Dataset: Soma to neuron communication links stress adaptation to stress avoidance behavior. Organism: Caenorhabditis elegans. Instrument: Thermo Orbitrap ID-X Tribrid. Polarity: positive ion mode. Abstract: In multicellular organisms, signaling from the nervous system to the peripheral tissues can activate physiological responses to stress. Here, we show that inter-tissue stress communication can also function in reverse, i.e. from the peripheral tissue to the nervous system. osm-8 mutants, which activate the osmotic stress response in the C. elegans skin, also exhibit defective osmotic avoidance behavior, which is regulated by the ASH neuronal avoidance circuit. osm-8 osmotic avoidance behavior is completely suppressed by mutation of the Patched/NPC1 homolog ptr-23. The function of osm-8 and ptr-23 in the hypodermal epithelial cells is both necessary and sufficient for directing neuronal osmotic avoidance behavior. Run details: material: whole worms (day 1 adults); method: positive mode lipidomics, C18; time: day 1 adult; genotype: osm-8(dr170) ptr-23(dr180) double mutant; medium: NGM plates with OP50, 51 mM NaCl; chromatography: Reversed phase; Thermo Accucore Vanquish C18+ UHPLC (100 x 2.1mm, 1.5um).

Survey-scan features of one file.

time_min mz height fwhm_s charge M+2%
4.85 394.243 1.8e5 163 - -
4.85 802.501 1.8e5 9 - -
4.85 443.225 1.8e5 23 - -
4.85 369.188 1.7e5 38 - -
4.85 457.241 1.7e5 21 - -
4.85 269.139 1.6e5 159 - -
4.85 343.174 1.6e5 32 - -
4.85 471.220 1.6e5 12 - -
4.88 832.570 1.6e6 15 1 18
4.88 1183.713 1.1e6 8 1 54
4.88 592.360 1.0e6 8 2 -
4.88 341.157 3.5e5 14 - -
4.88 449.337 3.5e5 15 1 -
4.88 397.183 2.8e5 11 - -
4.88 450.270 2.7e5 122 - -
4.88 357.152 2.6e5 9 - -
4.88 339.141 2.4e5 15 - -
4.88 383.168 2.4e5 15 - -
4.88 888.595 2.3e5 21 - -
4.88 345.152 2.2e5 9 - -
4.88 864.514 2.0e5 11 - -
4.88 884.540 1.9e5 11 - -
4.88 283.115 1.8e5 24 - -
4.88 257.138 1.8e5 237 - -
4.88 353.157 1.7e5 17 - -
4.88 466.265 1.6e5 141 - -
4.88 413.178 1.6e5 12 - -
4.88 810.492 1.5e5 14 - -
4.88 803.506 1.5e5 18 - -
4.88 297.131 1.5e5 12 - -
4.90 521.291 1.1e6 8 1 70
4.90 417.290 2.4e5 11 - -
4.90 329.157 2.3e5 20 - -
4.90 485.314 1.9e5 6 - -
4.90 352.197 1.8e5 77 - -
4.90 410.238 1.5e5 147 - -
4.90 313.163 1.5e5 156 - -
4.93 379.318 1.4e6 8 1 -
4.93 279.305 8.8e5 8 - -
4.93 357.336 8.3e5 8 1 -
4.93 339.326 4.5e5 8 - -
4.93 297.315 4.4e5 6 - -
4.93 413.305 4.3e5 8 - -
4.93 552.402 2.4e5 6 - -
4.93 455.334 2.1e5 8 - -
4.93 1087.174 1.9e5 17 2 -
4.95 862.559 1.2e6 26 1 -
4.95 402.394 9.5e5 8 1 -
4.95 295.300 8.9e5 8 1 -
4.95 355.321 3.4e5 6 - -
4.95 400.378 3.1e5 6 - -
4.95 733.573 2.7e5 6 1 -
4.95 744.518 1.8e5 17 - -
4.98 360.232 3.5e5 6 - -
4.98 725.453 2.2e5 9 - -
4.98 887.582 1.7e5 38 - -
5.01 284.295 8.5e5 8 1 -
5.01 366.373 3.3e5 6 - -
5.01 756.517 2.6e5 27 - -
5.01 778.502 1.6e5 11 - -
5.03 845.552 4.1e5 47 - -
5.03 412.415 3.8e5 8 - -
5.03 480.345 3.8e5 6 - -
5.03 770.533 2.7e5 38 1 -
5.03 506.296 1.5e5 234 - -
5.06 801.547 6.6e5 41 - -
5.06 788.544 5.9e5 29 1 -
5.06 790.524 3.1e5 15 1 -
5.06 458.327 3.1e5 8 - -
5.08 529.344 3.0e5 6 - -
5.08 319.195 1.5e5 169 - -
5.11 510.355 1.1e6 8 1 -
5.11 870.584 2.1e5 40 1 -
5.13 432.332 4.3e5 58 1 -
5.13 482.360 2.7e5 6 - -
5.13 310.310 2.2e5 6 - -
5.13 820.570 1.6e5 15 1 -
5.16 806.533 1.0e6 9 1 -
5.16 844.548 7.3e5 47 - -
5.16 808.549 5.5e5 11 - -
5.18 716.401 1.1e6 9 1 15
5.18 744.432 1.0e6 9 1 13
5.18 776.544 1.0e6 15 1 -
5.18 823.207 4.4e5 14 3 -
5.18 757.427 4.3e5 9 1 -
5.18 617.908 2.8e5 14 2 -
5.18 1234.307 2.5e5 11 2 -
5.18 721.356 2.1e5 9 1 -
5.18 760.548 1.9e5 11 - -
5.18 617.657 1.6e5 26 - -
5.21 1149.734 7.2e5 11 2 -
5.21 766.825 6.1e5 9 3 -
5.21 575.621 6.0e5 8 2 -
5.21 575.872 4.4e5 9 - -
5.21 868.569 3.4e5 61 1 -
5.21 575.370 3.1e5 9 1 -
5.21 400.342 3.1e5 9 - -
5.21 618.159 2.7e5 8 - -
5.21 460.699 1.6e5 8 - -
5.23 355.284 1.1e6 8 1 -
5.23 512.394 4.5e5 6 - -
5.23 377.266 3.9e5 8 - -
5.23 850.560 1.5e5 40 - -
5.26 796.549 6.8e5 44 1 -
5.26 747.588 1.9e5 6 - -
5.26 746.497 1.7e5 23 - -
5.28 864.574 4.7e5 30 1 -
5.28 772.491 3.3e5 8 1 -
5.28 866.554 3.1e5 12 - -
5.28 470.420 1.8e5 9 - -
5.31 540.499 1.8e6 6 1 -
5.31 758.533 4.2e5 11 1 -
5.31 748.491 2.1e5 12 - -
5.31 785.516 1.7e5 14 - -
5.34 412.378 7.9e5 6 1 -
5.34 368.425 2.4e5 15 - -
5.34 706.204 1.9e5 9 - -
5.34 778.523 1.6e5 12 - -
5.34 546.017 1.5e5 6 - -
5.36 819.024 4.3e5 8 - -
5.36 941.270 1.8e5 8 - -
5.36 909.566 1.6e5 23 3 -
5.39 766.502 1.7e5 8 - -
5.39 430.243 1.6e5 147 - -
5.44 782.533 4.9e5 20 1 -
5.44 794.533 4.4e5 17 1 -
5.44 464.373 2.4e5 30 1 -
5.44 429.240 2.0e5 15 - -
5.44 533.084 1.9e5 8 - -
5.44 450.358 1.8e5 43 - -
5.46 478.389 1.1e6 43 1 -
5.46 1065.160 1.1e6 9 2 -
5.46 710.443 7.1e5 8 3 -
5.46 533.334 2.8e5 8 - -
5.46 492.405 2.7e5 46 - -
5.46 830.591 2.5e5 15 1 -
5.46 803.542 2.2e5 12 - -
5.46 533.585 2.2e5 6 - -
5.46 261.149 1.9e5 49 - -
5.46 804.546 1.9e5 9 - -
5.46 856.533 1.7e5 17 - -
5.46 778.555 1.5e5 24 1 -
5.49 379.282 8.2e5 8 1 -
5.49 402.358 5.5e5 8 - -
5.49 588.447 4.2e5 8 - -
5.49 593.402 1.7e5 6 - -
5.51 798.507 1.3e6 8 1 14
5.51 846.586 3.5e5 24 1 -
5.51 772.513 3.4e5 9 1 -
5.54 786.507 3.2e5 9 1 -
5.54 756.503 3.0e5 6 - -
5.56 378.249 2.1e5 159 - -
5.56 318.228 1.7e5 153 - -
5.56 735.588 1.6e5 8 - -
5.59 786.564 5.6e5 12 1 -
5.59 294.191 1.8e5 150 - -
5.59 330.191 1.8e5 348 - -
5.61 416.373 1.7e6 9 1 -
5.61 393.298 8.6e5 9 1 -
5.61 259.190 5.7e5 8 - -
5.61 388.342 2.9e5 9 - -
5.61 702.213 2.1e5 11 1 -
5.61 642.465 1.9e5 8 - -
5.61 414.358 1.9e5 9 - -
5.61 546.018 1.5e5 8 - -
5.61 390.285 1.5e5 150 - -
5.61 430.280 1.5e5 158 - -
5.64 798.528 8.2e5 11 1 -
5.64 818.525 4.8e5 11 2 -
5.64 458.420 2.2e5 8 - -
5.66 836.543 1.1e6 12 1 -
5.66 770.497 2.4e5 8 - -
5.66 850.539 2.1e5 8 2 -
5.66 490.301 2.1e5 131 - -
5.69 1466.892 3.1e5 9 1 65
5.69 450.306 1.8e5 140 - -
5.69 736.491 1.8e5 14 1 -
5.71 733.949 6.1e5 9 2 -
5.71 752.486 2.0e5 9 - -
5.71 402.285 1.5e5 149 - -
5.74 784.549 1.2e6 11 1 -
5.74 796.512 4.3e5 9 1 -
5.74 415.357 2.6e5 8 - -
5.77 524.371 5.2e5 6 - -
5.77 780.517 4.8e5 9 1 -
5.77 778.502 2.6e5 9 1 -
5.79 840.575 1.3e6 15 1 -
5.79 338.342 6.8e5 9 1 -
5.79 354.373 2.8e5 6 - -
5.79 584.452 2.2e5 6 - -
5.82 679.562 5.1e5 6 1 -
5.82 536.410 3.1e5 6 - -
5.82 460.290 2.1e5 196 - -
5.84 808.549 8.4e5 11 1 -
5.84 826.559 8.2e5 20 1 -
5.84 846.564 3.6e5 68 - -
5.84 760.512 3.0e5 8 1 60
5.84 531.371 2.6e5 8 - -
5.84 438.270 2.2e5 137 - -
5.84 490.345 2.0e5 6 - -
5.87 473.318 1.2e6 8 1 -
5.87 518.376 6.5e5 9 1 -
5.87 560.423 5.6e5 8 1 -
5.87 426.430 3.7e5 6 - -
5.87 870.549 3.6e5 9 1 -
5.87 306.191 3.6e5 143 - -
5.87 824.522 3.5e5 9 1 -
5.87 574.439 1.8e5 6 - -
5.87 444.295 1.5e5 190 - -
5.89 804.575 6.1e5 18 1 15
5.89 790.559 4.9e5 18 1 -
5.89 348.238 2.9e5 149 - -
5.89 416.264 1.7e5 161 - -
5.92 724.491 4.3e5 12 1 -
5.92 392.264 3.5e5 137 - -
5.92 430.425 2.9e5 6 - -
5.92 407.350 2.0e5 6 - -
5.92 917.600 1.9e5 14 3 -
5.92 688.452 1.6e5 9 - -
5.94 861.886 5.4e5 9 - -
5.94 862.221 3.6e5 8 3 -
5.94 462.306 2.6e5 132 - -
5.94 688.953 2.3e5 14 - -
5.94 1292.828 2.3e5 11 - -
5.94 847.567 2.0e5 49 - -
5.94 688.703 2.0e5 21 2 -
5.94 484.436 1.5e5 15 - -
5.94 551.163 1.5e5 14 - -
5.97 646.416 4.7e5 8 - -
5.97 1291.323 3.7e5 8 1 -
5.97 489.313 2.7e5 8 - -
5.97 834.505 2.6e5 9 1 -
5.97 863.562 2.4e5 11 - -
5.97 674.535 1.6e5 8 - -
5.99 772.491 9.3e5 6 1 -
5.99 800.577 5.3e5 17 1 -
5.99 767.560 5.3e5 8 - -
5.99 646.165 2.7e5 9 2 -
5.99 534.371 1.9e5 6 - -
6.02 390.249 4.8e5 163 - -
6.02 804.469 4.4e5 8 1 62
6.02 926.575 2.5e5 6 - -
6.04 410.399 8.6e5 6 - -
6.04 828.575 7.5e5 21 1 -
6.04 788.581 2.6e5 11 1 -
6.04 427.251 2.0e5 8 - -
6.04 761.603 1.7e5 8 - -
6.04 700.491 1.6e5 30 - -
6.07 476.329 5.3e5 8 - -
6.07 504.361 4.6e5 8 1 -
6.07 459.302 3.6e5 8 - -
6.07 546.408 3.1e5 8 - -
6.07 772.549 3.0e5 11 1 -
6.07 517.356 2.0e5 8 - -
6.07 812.579 1.7e5 30 - -
6.09 785.552 4.5e5 17 - -
6.09 858.575 3.6e5 12 1 -
6.09 712.491 3.5e5 11 1 -
6.09 717.578 2.1e5 6 - -
6.09 786.530 1.5e5 21 1 -
6.12 784.514 2.5e5 9 - -
6.14 798.564 1.6e6 11 1 -
6.14 824.543 1.2e6 9 1 -
6.14 766.502 2.6e5 9 1 -
6.17 346.222 5.9e5 163 - -
6.17 352.233 3.3e5 138 - -
6.17 760.549 2.9e5 11 1 -
6.17 344.243 1.8e5 115 - -
6.17 517.335 1.6e5 6 - -
6.20 404.264 4.4e5 138 1 -
6.20 334.222 3.9e5 143 - -
6.20 646.667 2.6e5 11 - -
6.20 662.475 2.0e5 8 - -
6.20 330.228 1.9e5 146 - -
6.20 363.221 1.8e5 166 - -
6.22 861.217 5.0e5 8 3 -
6.22 1291.323 4.9e5 8 2 -
6.22 476.285 2.6e5 158 - -
6.22 603.879 2.4e5 8 2 -
6.22 504.317 1.8e5 117 - -
6.22 811.568 1.8e5 23 - -
6.25 822.564 1.3e6 12 1 -
6.25 1206.750 8.4e5 8 2 -
6.25 818.591 7.7e5 15 1 14
6.25 804.835 5.8e5 9 3 -
6.25 420.259 4.9e5 164 - -
6.25 774.528 4.7e5 8 1 -
6.25 604.129 3.9e5 8 - -
6.25 388.233 2.7e5 149 - -
6.25 339.141 2.4e5 21 - -
6.25 418.280 2.3e5 149 - -
6.25 454.265 1.8e5 24 - -
6.25 850.558 1.8e5 29 - -
6.25 431.189 1.8e5 8 - -
6.25 364.197 1.7e5 199 - -
6.25 433.254 1.7e5 15 - -
6.25 297.131 1.7e5 11 - -
6.25 424.254 1.6e5 106 - -
6.25 860.541 1.6e5 6 - -
6.25 271.115 1.6e5 24 - -
6.27 362.217 9.3e5 319 - -
6.27 419.349 6.3e5 8 1 -
6.27 380.228 4.8e5 153 - -
6.27 874.557 4.3e5 8 1 -
6.27 960.112 3.9e5 9 2 -
6.27 348.202 3.2e5 319 - -
6.27 295.115 3.0e5 11 - -
6.27 465.318 2.8e5 17 - -
6.27 397.183 2.7e5 11 - -
6.27 360.202 2.3e5 322 - -
6.27 462.270 2.3e5 146 - -
6.27 425.215 2.2e5 47 - -
6.27 441.209 2.1e5 11 - -
6.27 357.152 2.1e5 11 - -
6.27 446.311 2.0e5 112 - -
6.27 353.157 2.0e5 11 - -
6.27 345.152 2.0e5 15 - -
6.27 455.225 1.9e5 17 - -
6.27 399.199 1.9e5 11 - -
6.27 459.220 1.8e5 15 - -
6.27 415.194 1.8e5 14 - -
6.27 311.146 1.8e5 62 - -
6.27 810.505 1.8e5 12 1 -
6.27 369.152 1.8e5 6 - -
6.27 387.199 1.7e5 15 - -
6.27 413.178 1.6e5 12 - -
6.27 304.212 1.6e5 137 - -
6.27 640.411 1.6e5 11 - -
6.27 471.220 1.6e5 18 - -
6.27 403.194 1.5e5 14 - -
6.27 427.194 1.5e5 8 - -
6.27 355.173 1.5e5 12 - -
6.27 474.270 1.5e5 149 - -
6.27 421.255 1.5e5 27 - -
6.30 852.575 1.8e6 9 1 -
6.30 442.425 5.5e5 9 1 -
6.30 806.532 4.7e5 9 1 -
6.30 836.580 3.8e5 11 1 -
6.30 319.336 3.7e5 9 - -
6.30 383.331 2.5e5 9 - -
6.30 478.301 2.4e5 137 - -
6.30 422.275 2.2e5 135 - -
6.30 494.296 2.1e5 161 - -
6.30 327.141 1.9e5 119 - -
6.30 866.590 1.8e5 42 - -
6.30 480.280 1.8e5 147 - -
6.30 482.296 1.5e5 105 - -
6.32 834.564 7.0e5 11 1 -
6.32 364.233 5.4e5 156 - -
6.32 350.217 4.7e5 159 - -
6.32 408.259 4.4e5 135 - -
6.32 448.290 4.0e5 146 - -
6.32 464.285 3.0e5 147 - -
6.32 446.275 2.3e5 313 - -
6.32 406.280 2.1e5 163 - -
6.32 368.228 1.7e5 81 - -
6.32 362.254 1.5e5 149 - -
6.35 804.575 6.0e5 14 1 -
6.37 781.576 3.3e5 6 - -
6.37 748.490 1.9e5 5 - -
6.40 386.254 1.8e5 156 - -
6.40 914.574 1.5e5 9 - -
6.40 372.275 1.5e5 152 - -
6.42 738.507 1.5e6 12 - -
6.42 406.244 5.5e5 170 - -
6.42 419.315 3.5e5 23 1 -
6.42 290.196 2.2e5 146 - -
6.42 466.301 1.8e5 26 - -
6.42 506.332 1.8e5 134 - -
6.45 460.363 1.5e6 41 1 -
6.45 842.590 6.1e5 11 1 18
6.45 312.326 5.0e5 8 - -
6.45 488.395 3.8e5 17 1 -
6.47 486.452 6.4e5 6 1 -
6.47 798.504 5.9e5 11 1 -
6.47 758.475 4.2e5 8 1 28
6.47 802.596 2.9e5 14 - -
6.47 756.517 2.0e5 11 - -
6.47 864.574 1.8e5 9 - -
6.50 739.510 7.4e5 14 1 -
6.50 812.544 5.8e5 8 1 -
6.50 814.559 4.7e5 9 1 -
6.50 538.387 3.8e5 8 - -
6.50 700.551 2.0e5 6 - -
6.52 688.491 6.1e5 9 1 -
6.52 800.544 1.8e5 15 - -
6.52 848.578 1.8e5 44 - -
6.55 864.494 4.1e5 14 - -
6.55 385.331 2.9e5 8 - -
6.55 607.799 1.6e5 11 - -
6.58 814.538 1.7e6 11 1 15
6.58 338.342 4.3e5 6 - -
6.58 1261.788 3.9e5 8 - -
6.58 774.506 2.3e5 9 - -
6.58 943.653 2.1e5 11 - -
6.60 1250.294 6.7e5 6 1 -
6.60 913.642 3.2e5 11 1 -
6.60 928.661 2.1e5 9 - -
6.60 930.523 1.5e5 12 1 -
6.63 383.388 1.2e6 8 1 -
